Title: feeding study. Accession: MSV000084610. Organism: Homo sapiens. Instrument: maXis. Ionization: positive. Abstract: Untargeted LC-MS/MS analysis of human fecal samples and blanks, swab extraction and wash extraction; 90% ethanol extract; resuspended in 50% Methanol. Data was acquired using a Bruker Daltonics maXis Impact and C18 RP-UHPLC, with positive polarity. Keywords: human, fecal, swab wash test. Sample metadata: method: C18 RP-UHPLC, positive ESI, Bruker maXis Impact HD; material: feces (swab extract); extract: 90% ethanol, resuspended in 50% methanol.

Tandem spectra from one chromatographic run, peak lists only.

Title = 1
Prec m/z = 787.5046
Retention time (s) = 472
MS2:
(131.0709, 100); (255.1192, 66); (197.0789, 64)
(123.0417, 55); (209.0803, 52); (137.0565, 49)
(751.4873, 47); (751.9845, 40); (267.1208, 40)
(329.1595, 36); (175.1338, 35); (385.1836, 35)
(181.0858, 34); (369.1907, 34)

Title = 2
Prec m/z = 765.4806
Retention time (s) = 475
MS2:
(765.4773, 100); (131.0693, 23); (137.0573, 15)
(729.9673, 14); (197.0782, 13); (123.0413, 12)
(209.0781, 11); (123.0795, 11); (181.0835, 11)
(385.1793, 10); (729.4655, 10); (255.1198, 9)
(193.0841, 9); (195.0992, 9)

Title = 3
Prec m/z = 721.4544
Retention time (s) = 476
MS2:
(721.4506, 100); (131.0686, 11); (685.4402, 8)
(197.0772, 8); (123.0408, 7); (211.0941, 7)
(209.0771, 7); (341.1565, 6); (137.0563, 6)
(329.1581, 6); (195.0983, 5); (97.0639, 5)
(255.1187, 5); (117.0911, 5)

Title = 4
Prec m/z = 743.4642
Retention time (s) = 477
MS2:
(743.4626, 100); (255.1214, 19); (123.0408, 19)
(137.0568, 16); (131.0693, 14); (385.1819, 14)
(197.0783, 13); (209.0766, 12); (237.1092, 11)
(707.4530, 10); (253.1027, 10); (397.1818, 10)
(181.0834, 8); (329.1585, 8)

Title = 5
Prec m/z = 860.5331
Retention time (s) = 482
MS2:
(860.5297, 100); (131.0689, 24); (123.0397, 13)
(181.0819, 8); (137.0560, 8); (123.0795, 7)
(97.0622, 7); (195.0945, 7); (255.1200, 7)
(209.0757, 6); (825.0225, 6); (267.1193, 6)
(237.1077, 6); (179.1044, 6)

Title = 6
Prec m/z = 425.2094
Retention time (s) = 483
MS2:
(165.0886, 100); (177.0874, 35); (123.0393, 24)
(237.1049, 21); (137.0947, 18); (191.1030, 17)
(123.0790, 16); (223.0926, 15); (219.1357, 13)
(195.0963, 13); (149.0936, 12); (109.0995, 12)
(205.1185, 12); (166.0940, 11)

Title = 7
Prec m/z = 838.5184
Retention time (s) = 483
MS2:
(838.5135, 100); (131.0673, 11); (255.1189, 8)
(197.0762, 7); (123.0402, 7); (181.0797, 6)
(209.0762, 6); (123.0772, 6); (237.1066, 5)
(239.0844, 5); (803.0030, 5); (802.5123, 5)
(295.1493, 5); (459.2084, 4)

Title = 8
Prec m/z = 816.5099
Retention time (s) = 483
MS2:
(816.5018, 100); (131.0680, 18); (123.0406, 8)
(117.0892, 7); (137.0548, 6); (237.1065, 6)
(780.9926, 6); (181.0800, 5); (209.0779, 5)
(197.0751, 5); (255.1154, 5); (175.1306, 5)
(195.0972, 5); (443.2166, 5)

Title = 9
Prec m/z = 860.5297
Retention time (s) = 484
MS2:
(860.5272, 100); (181.0815, 24); (131.0681, 23)
(123.0387, 18); (237.1083, 17); (209.0737, 17)
(197.0764, 16); (251.1220, 15); (137.0550, 14)
(255.1207, 12); (399.1927, 12); (97.0631, 11)
(195.0953, 11); (483.2437, 10)

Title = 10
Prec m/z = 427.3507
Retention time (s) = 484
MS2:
(165.0881, 100); (166.0922, 16); (205.1190, 14)
(191.1042, 13); (177.0873, 13); (237.1056, 13)
(123.0395, 13); (181.0808, 12); (137.0928, 11)
(121.0982, 10); (209.0733, 9); (149.0943, 8)
(123.1129, 8); (163.1075, 8)

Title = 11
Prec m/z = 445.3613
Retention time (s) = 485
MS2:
(165.0885, 100); (123.0795, 25); (255.1146, 24)
(149.0944, 20); (137.0920, 20); (166.0944, 19)
(163.1066, 19); (123.0404, 18); (109.0631, 17)
(205.1175, 16); (97.0635, 15); (113.0594, 14)
(183.0614, 14); (203.1049, 14)

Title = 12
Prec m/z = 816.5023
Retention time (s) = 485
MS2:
(816.5007, 100); (131.0688, 15); (181.0801, 10)
(123.0394, 10); (209.0748, 8); (123.0780, 7)
(780.4897, 7); (197.0755, 7); (237.1060, 7)
(267.1175, 6); (211.0927, 6); (195.0957, 6)
(397.1797, 6); (780.9919, 6)

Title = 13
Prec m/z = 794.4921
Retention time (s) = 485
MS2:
(794.4844, 100); (131.0676, 13); (123.0393, 8)
(195.0967, 7); (181.0807, 6); (197.0741, 6)
(209.0757, 6); (758.4776, 6); (758.9762, 6)
(117.0894, 5); (341.1535, 5); (403.1870, 4)
(351.1716, 4); (137.0549, 4)

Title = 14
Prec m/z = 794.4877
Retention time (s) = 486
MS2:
(794.4849, 100); (131.0673, 13); (758.4778, 11)
(758.9771, 10); (137.0533, 7); (209.0751, 6)
(181.0797, 6); (197.0735, 6); (179.0655, 6)
(117.0891, 6); (123.0384, 5); (123.0790, 5)
(267.1175, 4); (237.1060, 4)

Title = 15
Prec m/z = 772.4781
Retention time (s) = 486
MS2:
(772.4721, 100); (131.0669, 16); (209.0750, 9)
(123.0389, 8); (197.0742, 8); (251.1224, 8)
(237.1039, 7); (181.0779, 7); (137.0539, 6)
(736.4667, 6); (736.9656, 6); (385.1778, 6)
(123.0776, 6); (195.0952, 6)

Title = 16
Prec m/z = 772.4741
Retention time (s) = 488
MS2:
(772.4723, 100); (123.0394, 18); (131.0672, 18)
(181.0795, 11); (255.1156, 11); (197.0743, 10)
(237.1054, 10); (209.0737, 9); (736.4651, 8)
(385.1767, 8); (137.0542, 8); (267.1131, 6)
(211.0878, 6); (736.9656, 6)

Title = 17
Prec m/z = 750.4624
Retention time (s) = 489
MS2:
(750.4588, 100); (255.1154, 10); (131.0671, 8)
(197.0754, 7); (123.0772, 7); (714.4567, 6)
(209.0737, 6); (123.0382, 6); (157.1170, 6)
(117.0893, 5); (329.1523, 5); (295.1495, 5)
(267.1155, 5); (193.0791, 5)

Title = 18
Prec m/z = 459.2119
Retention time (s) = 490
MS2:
(165.0885, 100); (123.0390, 54); (255.1150, 46)
(123.0773, 43); (139.0719, 29); (197.0756, 28)
(137.0527, 27); (181.0796, 27); (97.0630, 24)
(209.0724, 23); (269.1274, 22); (109.0646, 20)
(123.1144, 19); (253.1025, 19)

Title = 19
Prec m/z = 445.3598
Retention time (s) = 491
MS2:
(165.0880, 100); (163.1084, 15); (177.0876, 14)
(191.1029, 11); (166.0916, 11); (205.1182, 10)
(123.0393, 10); (149.0937, 10); (123.0777, 9)
(137.0927, 8); (97.0630, 8); (175.1079, 8)
(179.1028, 6); (109.1001, 6)

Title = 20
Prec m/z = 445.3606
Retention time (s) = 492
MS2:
(165.0882, 100); (177.0882, 16); (163.1083, 13)
(123.0400, 12); (205.1190, 12); (191.1035, 11)
(137.0934, 11); (166.0917, 11); (255.1152, 10)
(149.0943, 9); (151.0731, 9); (123.0787, 8)
(125.0573, 8); (109.1003, 7)

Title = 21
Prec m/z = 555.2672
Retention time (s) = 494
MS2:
(123.0398, 100); (237.1056, 54); (137.0550, 51)
(181.0794, 45); (209.0742, 43); (311.1441, 40)
(197.0754, 37); (295.1504, 37); (195.0964, 36)
(179.0653, 34); (267.1164, 33); (123.0793, 32)
(137.0938, 32); (309.1274, 32)

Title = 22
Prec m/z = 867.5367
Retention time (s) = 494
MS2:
(867.5337, 100); (131.0683, 21); (832.0333, 7)
(831.5245, 6); (181.0793, 6); (255.1159, 6)
(117.0878, 5); (237.1039, 5); (123.0385, 4)
(271.1092, 4); (455.2227, 4); (123.0786, 4)
(97.0637, 4); (459.2160, 4)

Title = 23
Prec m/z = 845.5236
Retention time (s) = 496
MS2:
(845.5219, 100); (131.0678, 16); (209.0754, 9)
(810.0194, 8); (809.5128, 7); (137.0565, 7)
(123.0403, 6); (415.1893, 6); (195.0978, 6)
(123.0781, 6); (443.2201, 6); (197.0747, 5)
(193.0790, 5); (223.0932, 5)

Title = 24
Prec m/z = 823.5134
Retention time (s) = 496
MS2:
(823.5067, 100); (131.0680, 22); (197.0764, 10)
(123.0406, 10); (787.5002, 8); (211.0906, 7)
(237.1064, 6); (115.0735, 6); (788.0016, 6)
(103.0743, 6); (123.0779, 6); (209.0781, 5)
(193.0820, 5); (195.0957, 5)

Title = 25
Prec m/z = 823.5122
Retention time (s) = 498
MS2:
(823.5082, 100); (131.0679, 17); (123.0390, 8)
(157.1205, 5); (197.0748, 5); (237.1059, 5)
(787.5063, 5); (255.1151, 5); (211.0897, 5)
(137.0549, 5); (193.0799, 4); (223.0920, 4)
(323.1446, 4); (97.0621, 4)

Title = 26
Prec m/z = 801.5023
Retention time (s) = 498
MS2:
(801.4949, 100); (131.0683, 11); (123.0394, 11)
(267.1149, 6); (137.0544, 6); (209.0739, 5)
(765.4816, 5); (195.0980, 5); (765.9879, 5)
(153.0497, 5); (123.0782, 5); (197.0766, 4)
(253.1012, 4); (443.2150, 4)

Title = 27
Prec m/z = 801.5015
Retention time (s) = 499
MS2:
(801.4976, 100); (123.0399, 12); (137.0550, 10)
(131.0684, 10); (765.9881, 10); (181.0816, 9)
(197.0747, 9); (255.1171, 7); (209.0763, 7)
(195.0972, 6); (267.1154, 5); (397.1791, 5)
(237.1069, 5); (411.1909, 5)

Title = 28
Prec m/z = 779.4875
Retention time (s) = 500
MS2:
(779.4861, 100); (131.0676, 13); (123.0397, 9)
(137.0553, 9); (743.4745, 7); (209.0754, 7)
(181.0810, 6); (197.0765, 6); (195.0965, 6)
(157.1180, 5); (381.1825, 5); (255.1136, 5)
(329.1534, 5); (383.1657, 4)

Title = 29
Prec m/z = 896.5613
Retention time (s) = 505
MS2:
(896.5568, 100); (131.0685, 24); (197.0749, 8)
(123.0402, 8); (123.0790, 7); (237.1082, 6)
(137.0558, 6); (115.0730, 5); (209.0772, 5)
(255.1175, 5); (117.0893, 4); (181.0808, 4)
(221.1113, 4); (483.2474, 4)

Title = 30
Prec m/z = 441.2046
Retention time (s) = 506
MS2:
(123.0402, 100); (181.0816, 54); (237.1065, 47)
(197.0754, 46); (439.2243, 36); (123.0784, 35)
(251.1226, 32); (209.0764, 31); (109.0993, 31)
(255.1167, 30); (123.1143, 29); (137.0948, 28)
(151.0723, 27); (179.1021, 27)
